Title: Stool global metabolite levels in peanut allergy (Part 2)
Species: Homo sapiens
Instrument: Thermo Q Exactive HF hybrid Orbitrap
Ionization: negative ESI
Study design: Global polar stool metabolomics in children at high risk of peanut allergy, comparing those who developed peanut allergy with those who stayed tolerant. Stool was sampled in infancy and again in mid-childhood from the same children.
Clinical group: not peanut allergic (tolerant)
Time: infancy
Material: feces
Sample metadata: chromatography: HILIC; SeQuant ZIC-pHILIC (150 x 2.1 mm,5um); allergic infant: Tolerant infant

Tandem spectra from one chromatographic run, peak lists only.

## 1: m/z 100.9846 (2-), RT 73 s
54.129 5
56.995 100
60.992 53
70.831 4
71.098 4
73.893 6
73.898 5
77.077 6
77.137 6
77.142 7
84.275 5
84.318 5
107.879 5

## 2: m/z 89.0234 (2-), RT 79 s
58.936 1
59.012 2
71.013 2
76.460 1
76.510 1
76.515 1
83.417 1
83.519 1
83.572 1
83.629 1
86.365 1
89.023 100
96.155 1
101.023 1
107.876 1

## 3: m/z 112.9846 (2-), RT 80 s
68.995 100
70.712 1
76.967 1
76.983 1
77.012 1
77.054 1
80.490 1
84.096 1
84.216 1
84.221 1
88.181 1
96.227 1
112.985 7
133.515 1

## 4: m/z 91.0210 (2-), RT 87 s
59.013 1
59.966 10
74.990 100
75.961 4
91.021 18
93.000 69

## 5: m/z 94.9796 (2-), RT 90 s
76.969 100
94.980 43

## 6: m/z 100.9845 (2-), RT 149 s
52.218 4
55.166 4
56.995 100
60.992 53
70.671 3
73.474 4
73.617 4
73.640 4
73.753 3
73.757 4
76.704 5
76.853 5
76.970 4
80.098 5
80.147 5
84.967 4
86.367 6
87.690 4
87.806 5
87.812 4
87.924 5
104.900 4

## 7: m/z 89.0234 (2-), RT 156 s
55.757 1
58.943 1
59.013 1
59.024 1
70.686 1
71.013 1
75.785 1
77.949 1
79.153 2
79.175 2
82.790 2
82.814 2
82.829 1
82.928 1
87.007 1
89.023 100
95.390 1
96.232 2

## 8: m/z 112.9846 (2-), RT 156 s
68.995 100
96.257 1
112.985 6

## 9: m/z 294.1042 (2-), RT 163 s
79.956 4
95.951 1
96.959 36
294.104 100
491.248 3

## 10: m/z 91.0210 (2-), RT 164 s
59.013 1
59.966 11
74.990 100
75.961 6
91.021 18
93.000 70

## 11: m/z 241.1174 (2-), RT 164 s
79.956 26
121.065 1
149.060 8
175.076 2
229.018 4
241.118 100
253.218 5
255.035 1
402.278 3

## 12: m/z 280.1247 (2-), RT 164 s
79.956 3
96.959 48
280.125 100
463.289 3

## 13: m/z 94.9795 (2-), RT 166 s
76.969 100
94.980 42

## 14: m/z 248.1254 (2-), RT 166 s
79.956 47
80.964 1
96.959 1
107.880 1
133.722 1
135.080 1
163.076 10
189.091 1
243.032 2
248.125 100
253.218 4
300.328 1
416.294 9
417.296 1

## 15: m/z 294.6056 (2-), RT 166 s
79.956 5
95.951 1
96.959 34
97.958 1
98.955 1
294.606 100
492.253 2

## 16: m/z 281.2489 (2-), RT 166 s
79.957 2
96.959 10
98.955 2
281.249 100
300.378 1

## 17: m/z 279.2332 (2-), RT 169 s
79.956 1
96.959 4
279.233 100
300.329 1

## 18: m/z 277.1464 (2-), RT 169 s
79.956 36
80.964 1
96.959 1
121.029 1
163.076 4
243.033 1
277.146 100

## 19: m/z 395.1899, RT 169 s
79.956 4
96.959 63
395.191 100

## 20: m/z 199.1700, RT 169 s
199.170 100

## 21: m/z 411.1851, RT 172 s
79.956 5
96.959 64
411.185 100

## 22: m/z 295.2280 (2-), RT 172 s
79.956 5
81.952 1
95.951 1
96.959 27
98.954 4
98.963 1
171.102 4
195.139 7
209.026 1
223.170 8
277.218 18
295.228 100
300.372 1

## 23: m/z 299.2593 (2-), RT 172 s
79.956 1
96.959 1
98.000 1
185.006 2
209.118 1
299.258 100

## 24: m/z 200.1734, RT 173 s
200.174 100

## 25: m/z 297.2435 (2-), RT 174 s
79.956 7
96.959 16
98.954 1
119.049 10
170.004 1
183.012 61
183.138 1
184.020 1
185.118 1
197.028 3
279.233 1
297.244 100

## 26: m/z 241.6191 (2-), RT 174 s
54.128 1
58.937 1
67.144 1
72.996 1
76.205 1
79.956 23
81.952 1
83.258 1
83.282 1
83.287 1
83.292 1
86.367 1
87.206 1
149.060 6
150.063 3
176.078 1
229.018 3
230.021 1
241.619 100
253.218 2
254.223 3
403.280 3

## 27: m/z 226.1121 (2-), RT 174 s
79.956 2
96.959 29
226.112 100
311.133 2
355.265 5

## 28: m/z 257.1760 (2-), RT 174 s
79.956 4
81.034 23
83.049 100
83.369 1
127.039 6
127.112 2
145.050 4
257.178 15

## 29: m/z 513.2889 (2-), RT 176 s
79.956 9
95.951 1
96.959 57
433.299 1
513.291 100

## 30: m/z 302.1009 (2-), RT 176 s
79.956 4
95.951 1
96.959 41
302.101 100
507.243 2

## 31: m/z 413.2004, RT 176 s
79.956 4
96.959 56
98.955 5
98.963 1
413.201 100

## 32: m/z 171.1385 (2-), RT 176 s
171.139 100

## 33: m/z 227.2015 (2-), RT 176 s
79.956 4
83.957 1
96.959 35
98.955 11
98.963 2
121.792 1
133.442 1
155.639 1
183.138 2
227.202 100

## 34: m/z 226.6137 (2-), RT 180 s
79.956 2
96.959 29
97.958 1
98.955 2
183.139 1
226.614 100
311.132 1
312.135 1
355.264 1
356.268 4
357.277 1

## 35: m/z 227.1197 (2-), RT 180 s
79.956 2
95.951 1
96.959 20
98.955 5
98.963 1
183.139 4
227.119 100
299.132 1
313.150 1
355.266 1
357.278 2

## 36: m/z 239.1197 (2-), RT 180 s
59.013 1
79.956 3
95.951 5
96.959 19
98.955 2
195.138 1
223.029 2
239.120 100

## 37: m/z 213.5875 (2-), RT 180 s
79.956 100
80.956 3
81.952 8
155.739 1
163.076 16
164.079 10
183.139 5
184.142 4
190.096 1
213.588 94
243.033 2
346.217 4
347.219 33
348.223 1

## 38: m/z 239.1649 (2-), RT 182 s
59.013 3
79.956 8
95.951 14
96.959 46
98.955 4
223.029 3
239.165 100

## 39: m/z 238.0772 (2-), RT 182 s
79.956 5
96.959 65
238.078 100

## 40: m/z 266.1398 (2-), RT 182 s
79.956 3
84.008 2
84.045 10
96.959 4
111.032 2
112.039 100
208.134 2
222.150 6
266.139 41

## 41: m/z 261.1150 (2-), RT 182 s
79.956 1
96.959 28
99.044 2
261.115 100
421.206 3
423.185 2
425.270 1

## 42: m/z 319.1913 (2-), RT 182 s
79.956 1
96.959 1
135.080 1
149.060 3
150.068 23
163.076 13
275.202 7
301.181 1
304.169 1
307.192 1
319.192 100

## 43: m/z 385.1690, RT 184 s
59.013 1
79.956 5
95.951 1
96.959 49
98.955 1
385.170 100

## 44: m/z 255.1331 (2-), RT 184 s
79.956 4
95.951 1
96.959 22
100.076 1
205.088 2
240.129 1
241.128 1
255.134 100

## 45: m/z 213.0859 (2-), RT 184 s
79.956 100
80.964 1
135.080 1
163.076 25
183.139 8
189.092 3
213.086 88
243.033 3
269.049 2
346.216 31
347.219 2

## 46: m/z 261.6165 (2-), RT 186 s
79.956 1
96.959 24
97.958 1
98.955 1
99.044 1
261.617 100
422.209 2
424.188 1
426.277 1

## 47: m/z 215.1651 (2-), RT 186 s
57.034 3
59.013 1
71.049 2
141.127 1
153.128 1
169.159 22
171.174 1
179.144 3
197.155 16
213.149 4
215.165 100

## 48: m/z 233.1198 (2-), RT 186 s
79.956 3
96.959 47
120.081 3
215.156 1
233.122 100
300.378 1
309.119 1
311.136 1
325.151 1
339.169 1
369.243 12
370.251 1

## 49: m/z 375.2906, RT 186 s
79.956 1
96.959 1
375.291 100

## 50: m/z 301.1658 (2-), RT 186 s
59.013 4
71.013 1
79.956 3
89.024 1
91.039 3
96.959 3
98.000 65
99.008 2
165.128 3
209.118 100
301.165 3

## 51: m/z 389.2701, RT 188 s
69.034 1
389.271 100

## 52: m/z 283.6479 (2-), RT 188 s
79.956 2
91.054 1
96.959 2
98.000 5
114.055 69
116.050 3
118.065 8
161.095 1
199.124 8
208.134 4
209.118 5
211.109 3
215.119 6
225.104 4
226.145 6
243.114 12
261.652 2
280.124 3
283.648 100
328.193 5
358.177 3
425.247 1

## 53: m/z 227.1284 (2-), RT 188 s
79.956 10
86.060 5
93.034 6
96.959 96
98.955 21
98.963 4
114.056 5
121.029 5
183.139 100
209.118 3
299.132 3
313.151 7
355.265 4
357.281 10

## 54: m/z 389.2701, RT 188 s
69.034 1
389.271 100

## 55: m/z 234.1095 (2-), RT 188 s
59.013 1
79.956 4
95.951 1
96.959 22
98.955 3
98.962 1
191.038 1
234.110 100
327.128 1
369.244 1
371.257 2
409.202 1

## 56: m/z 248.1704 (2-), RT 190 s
59.013 1
79.956 3
96.959 2
164.071 2
239.165 1
248.171 100

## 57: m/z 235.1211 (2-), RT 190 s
79.956 6
91.054 2
96.959 15
98.000 4
98.955 5
98.963 1
113.071 3
114.055 20
116.050 4
118.065 3
147.045 6
205.123 1
209.118 5
220.147 6
226.113 2
235.118 100
252.160 1
261.125 11
268.207 5
300.331 2
328.193 4
329.144 1

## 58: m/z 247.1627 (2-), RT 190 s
59.013 2
79.956 3
95.951 2
96.959 15
98.955 4
98.962 1
107.885 1
129.091 1
203.144 1
211.133 1
238.156 2
239.165 1
247.163 100

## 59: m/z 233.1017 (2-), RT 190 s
79.956 5
95.951 1
96.959 100
120.081 3
215.156 1
233.101 30

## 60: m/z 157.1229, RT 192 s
58.938 1
73.039 1
77.944 1
79.982 1
79.987 1
79.992 1
80.017 1
91.939 1
134.096 1
139.075 1
157.123 100
